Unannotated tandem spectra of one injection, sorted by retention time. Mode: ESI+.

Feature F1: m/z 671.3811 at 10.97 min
- mz[206.1477] = 0.23
- mz[220.1730] = 0.19
- mz[226.9485] = 0.23
- mz[250.2430] = 0.19
- mz[313.1814] = 0.31
- mz[342.7796] = 0.19
- mz[361.3839] = 0.17
- mz[395.9189] = 0.20
- mz[447.9284] = 0.17
- mz[452.3274] = 0.22
- mz[490.4524] = 0.18
- mz[588.9008] = 0.19
- mz[652.4464] = 0.20
- mz[671.3843] = 1.00

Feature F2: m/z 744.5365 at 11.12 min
- mz[101.0969] = 0.24
- mz[144.9335] = 0.13
- mz[195.0068] = 0.13
- mz[200.1243] = 0.13
- mz[226.8509] = 0.12
- mz[247.1301] = 0.18
- mz[283.1631] = 0.14
- mz[473.1820] = 0.14
- mz[591.0640] = 0.13
- mz[619.4526] = 0.14
- mz[645.3782] = 0.12
- mz[740.5089] = 0.14
- mz[742.5286] = 0.24
- mz[744.5322] = 1.00

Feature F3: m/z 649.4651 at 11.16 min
- mz[185.0783] = 0.08
- mz[206.1223] = 0.05
- mz[213.0768] = 0.26
- mz[360.8480] = 0.05
- mz[423.1938] = 0.06
- mz[534.3489] = 0.05
- mz[535.3234] = 0.05
- mz[536.3681] = 0.08
- mz[537.3385] = 0.10
- mz[589.4422] = 0.13
- mz[646.9363] = 0.05
- mz[647.4529] = 0.46
- mz[647.5869] = 0.05
- mz[649.4645] = 1.00

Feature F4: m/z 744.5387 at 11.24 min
- mz[164.0068] = 0.06
- mz[251.1343] = 0.05
- mz[269.1016] = 0.05
- mz[287.1719] = 0.05
- mz[290.1362] = 0.06
- mz[308.1490] = 0.11
- mz[381.2292] = 0.09
- mz[570.3719] = 0.06
- mz[572.4056] = 0.09
- mz[682.5168] = 0.06
- mz[684.5240] = 0.05
- mz[688.5057] = 0.06
- mz[742.5295] = 0.20
- mz[744.5397] = 1.00

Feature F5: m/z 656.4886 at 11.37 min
- mz[90.9762] = 0.14
- mz[106.9725] = 0.16
- mz[109.8744] = 0.14
- mz[187.1443] = 0.14
- mz[193.1501] = 0.14
- mz[216.9223] = 0.27
- mz[225.0864] = 0.15
- mz[247.9123] = 0.14
- mz[432.2402] = 0.30
- mz[433.2499] = 0.24
- mz[544.3616] = 0.39
- mz[546.3787] = 0.25
- mz[654.9225] = 0.14
- mz[656.4901] = 1.00

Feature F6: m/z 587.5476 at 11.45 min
- mz[91.8732] = 0.08
- mz[116.0516] = 0.07
- mz[125.1336] = 0.08
- mz[175.0294] = 0.12
- mz[226.9502] = 0.16
- mz[283.2868] = 0.07
- mz[295.2073] = 0.11
- mz[323.9438] = 0.07
- mz[364.1971] = 0.07
- mz[396.1047] = 0.09
- mz[401.9978] = 0.07
- mz[412.9809] = 0.07
- mz[520.9776] = 0.08
- mz[587.5480] = 1.00

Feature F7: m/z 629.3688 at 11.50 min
- mz[93.0581] = 0.16
- mz[162.0497] = 0.19
- mz[176.0638] = 0.19
- mz[218.9381] = 0.16
- mz[219.0028] = 0.18
- mz[226.9503] = 0.34
- mz[240.9618] = 0.16
- mz[241.2150] = 0.15
- mz[268.9508] = 0.14
- mz[270.9792] = 0.15
- mz[627.3516] = 0.19
- mz[627.3923] = 0.16
- mz[627.5453] = 0.16
- mz[629.3699] = 1.00

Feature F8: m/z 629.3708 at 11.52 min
- mz[90.9790] = 0.10
- mz[98.9180] = 0.08
- mz[176.0612] = 0.08
- mz[191.9113] = 0.07
- mz[214.8604] = 0.07
- mz[226.9592] = 0.07
- mz[289.1723] = 0.06
- mz[294.0436] = 0.06
- mz[424.1160] = 0.06
- mz[530.3788] = 0.06
- mz[553.3919] = 0.06
- mz[561.3563] = 0.10
- mz[563.3552] = 0.07
- mz[629.3732] = 1.00

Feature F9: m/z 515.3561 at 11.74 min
- mz[189.0475] = 0.11
- mz[227.1939] = 0.11
- mz[257.1015] = 0.09
- mz[334.1530] = 0.09
- mz[375.8262] = 0.10
- mz[404.7938] = 0.09
- mz[414.1544] = 0.09
- mz[426.8112] = 0.10
- mz[469.3219] = 0.11
- mz[471.2931] = 0.12
- mz[472.3014] = 0.10
- mz[512.3125] = 0.08
- mz[513.4166] = 0.11
- mz[515.3533] = 1.00

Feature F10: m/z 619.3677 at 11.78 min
- mz[87.0417] = 0.11
- mz[111.8861] = 0.14
- mz[117.0906] = 0.11
- mz[137.1366] = 0.12
- mz[175.1603] = 0.15
- mz[216.9171] = 0.11
- mz[217.9255] = 0.10
- mz[287.9706] = 0.14
- mz[310.3086] = 0.11
- mz[582.3687] = 0.13
- mz[616.5936] = 0.12
- mz[617.3954] = 0.11
- mz[617.4809] = 0.11
- mz[619.3684] = 1.00

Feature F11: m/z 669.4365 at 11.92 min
- mz[87.0476] = 0.11
- mz[201.1242] = 0.12
- mz[203.1344] = 0.12
- mz[216.1654] = 0.11
- mz[226.9516] = 0.51
- mz[244.9851] = 0.13
- mz[348.9209] = 0.11
- mz[359.2713] = 0.11
- mz[362.9323] = 0.12
- mz[537.5291] = 0.10
- mz[627.0041] = 0.11
- mz[667.1331] = 0.11
- mz[667.5593] = 0.10
- mz[669.4366] = 1.00

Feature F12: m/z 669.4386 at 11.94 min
- mz[216.9232] = 0.12
- mz[226.9515] = 0.32
- mz[253.0788] = 0.12
- mz[294.9315] = 0.13
- mz[329.0201] = 0.13
- mz[345.3211] = 0.12
- mz[362.9224] = 0.17
- mz[394.7973] = 0.11
- mz[430.9123] = 0.24
- mz[478.7432] = 0.12
- mz[490.9644] = 0.12
- mz[604.5679] = 0.12
- mz[631.4355] = 0.13
- mz[669.4400] = 1.00

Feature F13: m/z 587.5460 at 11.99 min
- mz[80.9536] = 0.15
- mz[90.9797] = 0.13
- mz[158.9647] = 0.10
- mz[199.1241] = 0.10
- mz[218.0834] = 0.11
- mz[226.9478] = 0.22
- mz[240.9283] = 0.10
- mz[418.2417] = 0.13
- mz[459.3200] = 0.14
- mz[474.3174] = 0.17
- mz[530.3844] = 0.12
- mz[566.6293] = 0.12
- mz[585.5367] = 0.14
- mz[587.5474] = 1.00

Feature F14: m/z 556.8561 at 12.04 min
- mz[158.9654] = 0.48
- mz[200.9511] = 0.44
- mz[215.1569] = 0.38
- mz[216.9211] = 1.00
- mz[225.8779] = 0.38
- mz[226.9494] = 0.69
- mz[242.9405] = 0.40
- mz[307.9720] = 0.44
- mz[352.8913] = 0.62
- mz[414.2689] = 0.44
- mz[553.3563] = 0.77
- mz[553.8505] = 0.69
- mz[554.3395] = 0.60
- mz[554.3770] = 0.40

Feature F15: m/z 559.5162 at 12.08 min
- mz[97.0995] = 0.14
- mz[158.9632] = 0.14
- mz[172.9427] = 0.14
- mz[175.0325] = 0.13
- mz[188.0668] = 0.15
- mz[216.9266] = 0.25
- mz[226.9512] = 0.14
- mz[258.1062] = 0.15
- mz[314.1082] = 0.15
- mz[326.9451] = 0.13
- mz[354.9762] = 0.18
- mz[356.2996] = 0.13
- mz[356.9979] = 0.14
- mz[559.5145] = 1.00

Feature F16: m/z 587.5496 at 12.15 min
- mz[118.9694] = 0.12
- mz[140.9738] = 0.12
- mz[147.0399] = 0.12
- mz[158.0200] = 0.14
- mz[159.7967] = 0.18
- mz[176.0644] = 0.24
- mz[186.9048] = 0.12
- mz[195.1220] = 0.11
- mz[211.0256] = 0.13
- mz[226.9504] = 0.20
- mz[316.8557] = 0.13
- mz[459.3369] = 0.14
- mz[585.5297] = 0.12
- mz[587.5483] = 1.00

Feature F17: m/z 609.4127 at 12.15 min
- mz[156.9597] = 0.18
- mz[162.0546] = 0.20
- mz[200.9485] = 0.26
- mz[204.9905] = 0.24
- mz[216.9256] = 0.20
- mz[226.9490] = 0.37
- mz[242.3037] = 0.19
- mz[281.2959] = 0.19
- mz[295.9114] = 0.18
- mz[525.9261] = 0.20
- mz[564.5451] = 0.18
- mz[606.4741] = 0.18
- mz[607.5624] = 0.20
- mz[609.4178] = 1.00

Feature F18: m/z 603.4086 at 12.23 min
- mz[107.9696] = 0.14
- mz[158.9619] = 0.27
- mz[176.0677] = 0.21
- mz[177.1138] = 0.13
- mz[226.9503] = 0.22
- mz[270.9732] = 0.13
- mz[309.0030] = 0.13
- mz[313.0398] = 0.14
- mz[329.9932] = 0.16
- mz[393.0086] = 0.14
- mz[469.3408] = 0.14
- mz[601.5309] = 0.20
- mz[601.5777] = 0.16
- mz[603.4041] = 1.00

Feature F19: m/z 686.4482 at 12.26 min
- mz[161.0155] = 0.65
- mz[183.2246] = 0.60
- mz[216.9362] = 0.56
- mz[226.9458] = 1.00
- mz[239.0578] = 0.89
- mz[242.9284] = 0.61
- mz[280.0910] = 0.55
- mz[302.2099] = 0.51
- mz[314.1341] = 0.71
- mz[413.9883] = 0.50
- mz[425.0796] = 0.54
- mz[467.3028] = 0.55
- mz[506.3452] = 0.55
- mz[686.4440] = 0.84

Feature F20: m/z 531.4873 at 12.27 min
- mz[90.9788] = 0.15
- mz[134.0201] = 0.08
- mz[158.9660] = 0.22
- mz[184.8851] = 0.16
- mz[193.0482] = 0.08
- mz[202.9950] = 0.07
- mz[226.9514] = 0.19
- mz[246.0724] = 0.07
- mz[282.1577] = 0.09
- mz[302.9570] = 0.10
- mz[305.0887] = 0.09
- mz[529.2333] = 0.08
- mz[529.3967] = 0.11
- mz[531.4877] = 1.00

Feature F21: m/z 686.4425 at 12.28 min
- mz[132.1065] = 0.62
- mz[151.0690] = 0.67
- mz[216.9241] = 0.86
- mz[257.0664] = 0.76
- mz[300.9776] = 0.66
- mz[346.0233] = 0.68
- mz[352.8982] = 0.78
- mz[374.8211] = 0.66
- mz[485.2417] = 0.94
- mz[577.3804] = 0.64
- mz[682.1536] = 0.62
- mz[683.4339] = 0.77
- mz[684.5804] = 1.00
- mz[686.4502] = 0.93

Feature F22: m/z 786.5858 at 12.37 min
- mz[140.0665] = 0.14
- mz[152.1799] = 0.15
- mz[218.9182] = 0.25
- mz[226.9505] = 0.31
- mz[261.1424] = 0.15
- mz[358.3292] = 0.16
- mz[447.9107] = 0.21
- mz[539.3870] = 0.14
- mz[567.8372] = 0.15
- mz[751.9560] = 0.15
- mz[768.9829] = 0.14
- mz[784.5692] = 0.26
- mz[784.9691] = 0.17
- mz[786.5772] = 1.00

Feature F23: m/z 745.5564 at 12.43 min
- mz[120.0562] = 0.11
- mz[135.0056] = 0.11
- mz[215.8469] = 0.12
- mz[216.9185] = 0.15
- mz[230.9990] = 0.11
- mz[241.0679] = 0.11
- mz[340.0363] = 0.12
- mz[372.0510] = 0.11
- mz[440.9597] = 0.13
- mz[559.0049] = 0.11
- mz[602.5210] = 0.11
- mz[612.9446] = 0.11
- mz[701.4348] = 0.14
- mz[745.5612] = 1.00

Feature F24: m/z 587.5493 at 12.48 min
- mz[90.9759] = 0.14
- mz[115.0519] = 0.14
- mz[158.9720] = 0.17
- mz[162.0744] = 0.16
- mz[184.8888] = 0.21
- mz[216.9160] = 0.14
- mz[216.9370] = 0.23
- mz[226.9547] = 0.16
- mz[228.9192] = 0.14
- mz[284.8130] = 0.15
- mz[359.0117] = 0.16
- mz[532.3479] = 0.14
- mz[566.3761] = 0.14
- mz[587.5494] = 1.00

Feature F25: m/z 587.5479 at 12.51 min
- mz[130.1622] = 0.16
- mz[132.9897] = 0.21
- mz[176.0650] = 0.31
- mz[216.9227] = 0.15
- mz[216.9551] = 0.14
- mz[218.9155] = 0.16
- mz[226.9495] = 0.18
- mz[252.9614] = 0.16
- mz[323.9514] = 0.15
- mz[346.9590] = 0.15
- mz[413.2764] = 0.14
- mz[459.3299] = 0.18
- mz[516.9795] = 0.14
- mz[587.5472] = 1.00

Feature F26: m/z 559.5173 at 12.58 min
- mz[90.9792] = 0.11
- mz[158.9636] = 0.25
- mz[158.9847] = 0.10
- mz[199.1357] = 0.10
- mz[200.9605] = 0.11
- mz[202.8927] = 0.09
- mz[216.9216] = 0.15
- mz[218.9242] = 0.09
- mz[226.9515] = 0.25
- mz[275.0565] = 0.11
- mz[457.2866] = 0.09
- mz[470.9363] = 0.09
- mz[557.4404] = 0.12
- mz[559.5157] = 1.00

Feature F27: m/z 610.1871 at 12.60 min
- mz[149.0458] = 0.25
- mz[176.0683] = 0.21
- mz[216.9225] = 0.22
- mz[239.0954] = 0.45
- mz[241.0952] = 0.18
- mz[267.0106] = 0.19
- mz[270.9818] = 0.15
- mz[285.0119] = 0.23
- mz[286.0078] = 0.19
- mz[299.0606] = 0.35
- mz[355.0708] = 1.00
- mz[356.0712] = 0.41
- mz[400.9880] = 0.22
- mz[420.0098] = 0.19

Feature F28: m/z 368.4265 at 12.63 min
- mz[163.0040] = 0.08
- mz[164.0623] = 0.11
- mz[183.1887] = 0.09
- mz[186.7914] = 0.07
- mz[210.0546] = 0.10
- mz[215.9847] = 0.07
- mz[232.9767] = 0.08
- mz[260.0876] = 0.08
- mz[299.9165] = 0.10
- mz[324.3290] = 0.23
- mz[325.3336] = 0.08
- mz[326.3397] = 0.08
- mz[349.3191] = 0.08
- mz[368.4301] = 1.00

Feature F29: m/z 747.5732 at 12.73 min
- mz[174.1189] = 0.13
- mz[195.0667] = 0.13
- mz[216.9235] = 0.11
- mz[270.9771] = 0.20
- mz[311.8441] = 0.13
- mz[317.0507] = 0.13
- mz[362.9218] = 0.13
- mz[428.9735] = 0.13
- mz[590.4557] = 0.12
- mz[624.4057] = 0.11
- mz[635.4482] = 0.14
- mz[681.0107] = 0.12
- mz[745.5592] = 0.45
- mz[747.5715] = 1.00

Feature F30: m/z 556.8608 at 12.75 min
- mz[87.0490] = 0.14
- mz[90.9798] = 0.15
- mz[99.0842] = 0.14
- mz[159.1590] = 0.15
- mz[162.0435] = 0.16
- mz[206.1077] = 0.15
- mz[226.9530] = 1.00
- mz[237.9049] = 0.15
- mz[286.9904] = 0.14
- mz[314.1826] = 0.14
- mz[354.8830] = 0.14
- mz[356.0749] = 0.17
- mz[450.9965] = 0.14
- mz[554.8768] = 0.31

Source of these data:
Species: Pseudomonas aeruginosa
Instrument: maXis
Preparation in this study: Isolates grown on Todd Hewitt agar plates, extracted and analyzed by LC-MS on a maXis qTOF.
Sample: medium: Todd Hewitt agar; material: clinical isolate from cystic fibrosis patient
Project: CF Strains Todd Hewitt Agar
Tags: Cystic fibrosis, bacterial isolates
Repository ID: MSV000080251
